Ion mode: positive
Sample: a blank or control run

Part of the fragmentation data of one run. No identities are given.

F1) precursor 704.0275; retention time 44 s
(675.9980 0.06)
(649.9692 0.07)
(646.0087 0.07)
(645.0171 0.50)
(644.7968 0.05)
(644.2083 0.06)
(644.0120 1.00)
(622.0256 0.10)
(602.0248 0.05)
(562.2588 0.07)
(559.9462 0.06)
(559.0410 0.07)
(555.9521 0.06)
(552.8962 0.08)
(507.7629 0.06)
(479.4094 0.07)
(464.8703 0.06)
(437.8788 0.06)
(436.0467 0.06)
(413.4484 0.05)
(406.8327 0.06)
(377.0745 0.05)
(371.8561 0.06)
(329.9505 0.09)
(317.0051 0.10)
(276.2999 0.09)
(220.0435 0.12)
(197.0896 0.06)

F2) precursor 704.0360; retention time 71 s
(650.5198 0.07)
(646.1156 0.07)
(645.0092 0.15)
(644.0987 0.09)
(644.0060 1.00)
(622.9829 0.07)
(622.0145 0.04)
(610.8306 0.05)
(602.0181 0.05)
(557.0735 0.05)
(556.8328 0.06)
(553.9932 0.07)
(449.9682 0.05)
(433.1274 0.04)
(401.4929 0.06)
(377.9410 0.06)
(351.9618 0.07)
(349.3518 0.04)
(348.7980 0.04)
(340.8760 0.07)
(317.1075 0.06)
(282.2742 0.07)
(214.9667 0.06)

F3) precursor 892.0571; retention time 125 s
(623.1166 0.03)
(623.0297 0.12)
(622.0312 1.00)
(617.3857 0.03)
(583.5137 0.04)
(562.3062 0.04)
(558.0170 0.08)
(539.9990 0.10)
(536.5024 0.03)
(527.8011 0.04)
(494.0127 0.04)
(475.9951 0.04)
(472.9335 0.05)
(436.8222 0.06)
(417.9161 0.06)
(413.9775 0.06)
(396.0033 0.03)
(393.9810 0.03)
(373.9744 0.04)
(314.9900 0.04)
(313.9344 0.03)
(293.0177 0.06)
(272.0508 0.11)
(271.0314 0.46)
(267.1402 0.04)
(231.9081 0.03)
(203.0546 0.03)
(156.0089 0.12)

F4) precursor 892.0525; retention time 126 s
(768.9622 0.04)
(683.9115 0.05)
(625.5356 0.04)
(623.0316 0.08)
(622.4070 0.05)
(622.0327 1.00)
(602.0274 0.04)
(556.4039 0.04)
(540.0280 0.07)
(524.8533 0.05)
(509.8368 0.05)
(413.9776 0.05)
(413.8937 0.04)
(412.5047 0.06)
(391.9781 0.04)
(351.9791 0.04)
(329.9469 0.04)
(314.9906 0.04)
(287.9533 0.04)
(284.9324 0.05)
(271.0325 0.52)
(270.9652 0.04)
(247.0160 0.04)
(232.9265 0.04)
(173.0405 0.04)
(156.0136 0.24)
(125.9853 0.04)
(108.0431 0.05)

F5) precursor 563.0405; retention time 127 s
(542.1144 0.05)
(513.0198 0.04)
(472.2843 0.05)
(466.1104 0.04)
(459.4770 0.05)
(459.0900 0.04)
(421.9993 0.04)
(418.4608 0.04)
(411.9719 0.04)
(401.0287 0.10)
(397.9830 0.04)
(388.8962 0.03)
(374.9883 0.06)
(363.0195 0.04)
(354.9893 0.04)
(353.9907 0.03)
(350.9265 0.04)
(320.9815 0.04)
(311.0319 0.06)
(295.0230 0.04)
(294.9950 0.05)
(294.0202 0.16)
(293.0123 1.00)
(271.0301 0.07)
(236.1611 0.04)
(213.9837 0.04)
(212.9989 0.05)
(156.0096 0.04)

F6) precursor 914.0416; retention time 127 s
(833.2202 0.08)
(820.1212 0.09)
(807.0604 0.07)
(776.8864 0.06)
(724.9768 0.08)
(709.9491 0.06)
(702.4357 0.07)
(701.8851 0.07)
(692.4763 0.16)
(653.0693 0.07)
(646.9514 0.09)
(644.0222 0.17)
(567.4798 0.08)
(565.9103 0.08)
(540.4854 0.06)
(514.4298 0.07)
(497.4559 0.07)
(465.7566 0.07)
(404.4438 0.07)
(397.9125 0.10)
(311.0160 0.11)
(295.0114 0.13)
(294.0097 0.17)
(293.0126 1.00)
(291.1456 0.07)
(271.9994 0.06)
(181.0811 0.08)
(80.9506 0.07)

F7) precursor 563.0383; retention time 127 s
(560.7465 0.05)
(528.0876 0.04)
(521.9895 0.04)
(477.0087 0.04)
(471.0475 0.04)
(461.0452 0.04)
(458.9906 0.04)
(449.5436 0.05)
(440.0652 0.04)
(432.0033 0.04)
(378.0309 0.05)
(345.0035 0.04)
(338.9808 0.04)
(326.9951 0.07)
(311.0233 0.12)
(298.0202 0.05)
(295.0005 0.18)
(294.0149 0.25)
(293.0138 1.00)
(273.0805 0.04)
(271.0123 0.04)
(251.0068 0.06)
(230.9265 0.04)
(226.8560 0.04)
(213.9280 0.05)
(201.0150 0.05)
(180.8433 0.05)
(156.0102 0.08)

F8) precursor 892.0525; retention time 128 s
(888.9700 0.02)
(744.9106 0.03)
(734.4412 0.03)
(731.9847 0.03)
(714.9156 0.02)
(698.9636 0.03)
(685.8461 0.02)
(682.8638 0.03)
(677.9923 0.02)
(672.8935 0.02)
(626.8414 0.02)
(623.0335 0.08)
(622.0286 1.00)
(589.9384 0.03)
(540.0011 0.06)
(458.9883 0.04)
(413.9782 0.04)
(391.9671 0.02)
(365.9743 0.02)
(315.0062 0.06)
(301.9675 0.03)
(273.0283 0.06)
(272.0360 0.07)
(271.0312 0.31)
(268.1568 0.02)
(267.1518 0.03)
(204.9545 0.03)
(156.0072 0.12)

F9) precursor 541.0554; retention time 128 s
(457.0664 0.09)
(451.4504 0.09)
(443.1570 0.05)
(440.9883 0.05)
(401.0116 0.06)
(390.0248 0.08)
(385.1699 0.05)
(380.0306 0.06)
(363.0071 0.06)
(358.9025 0.06)
(352.9401 0.07)
(346.0029 0.06)
(345.0445 0.06)
(344.9864 0.06)
(341.2539 0.06)
(340.9366 0.05)
(273.0297 0.17)
(272.0359 0.10)
(271.0290 1.00)
(266.1493 0.07)
(256.0394 0.06)
(253.0681 0.07)
(207.0028 0.07)
(156.0123 0.48)
(138.9985 0.07)
(121.0269 0.06)
(116.0299 0.08)
(108.0427 0.07)

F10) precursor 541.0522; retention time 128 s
(497.4489 0.06)
(488.9537 0.04)
(471.2628 0.05)
(470.4659 0.06)
(469.2932 0.06)
(463.2800 0.04)
(455.0074 0.04)
(454.0454 0.03)
(443.2024 0.03)
(420.9807 0.04)
(409.0583 0.03)
(405.0032 0.03)
(399.1252 0.04)
(357.9353 0.03)
(346.0002 0.04)
(344.9773 0.06)
(323.1121 0.04)
(279.9703 0.04)
(273.0244 0.06)
(272.0351 0.23)
(272.0023 0.05)
(271.0311 1.00)
(263.9295 0.03)
(251.0794 0.04)
(246.9200 0.03)
(226.9833 0.04)
(216.0216 0.04)
(156.0135 0.29)

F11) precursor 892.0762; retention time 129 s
(843.8458 0.03)
(670.0731 0.03)
(623.0296 0.19)
(622.1029 0.06)
(622.0283 1.00)
(614.9667 0.03)
(582.0226 0.03)
(568.9454 0.04)
(561.4562 0.03)
(558.0257 0.03)
(540.0063 0.10)
(477.9841 0.07)
(475.9897 0.04)
(415.9684 0.04)
(375.9575 0.03)
(334.9337 0.03)
(331.9808 0.03)
(273.0282 0.07)
(272.0337 0.04)
(271.0294 0.40)
(267.1611 0.04)
(253.9088 0.03)
(247.9973 0.03)
(247.9271 0.03)
(245.9342 0.02)
(227.9225 0.03)
(157.0180 0.05)
(156.0111 0.11)

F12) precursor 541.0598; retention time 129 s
(478.1732 0.04)
(457.0510 0.04)
(441.7054 0.04)
(425.4876 0.04)
(389.4566 0.03)
(381.9950 0.06)
(365.0147 0.04)
(363.9999 0.04)
(363.0161 0.04)
(348.0735 0.04)
(344.9952 0.04)
(336.9667 0.06)
(335.0341 0.05)
(321.1612 0.04)
(315.9888 0.04)
(312.9446 0.04)
(294.0248 0.04)
(293.0167 0.06)
(273.9851 0.04)
(273.0286 0.08)
(272.0381 0.14)
(271.0316 1.00)
(267.1597 0.10)
(251.9993 0.07)
(177.9729 0.04)
(157.0173 0.14)
(156.0105 0.32)
(108.0433 0.16)
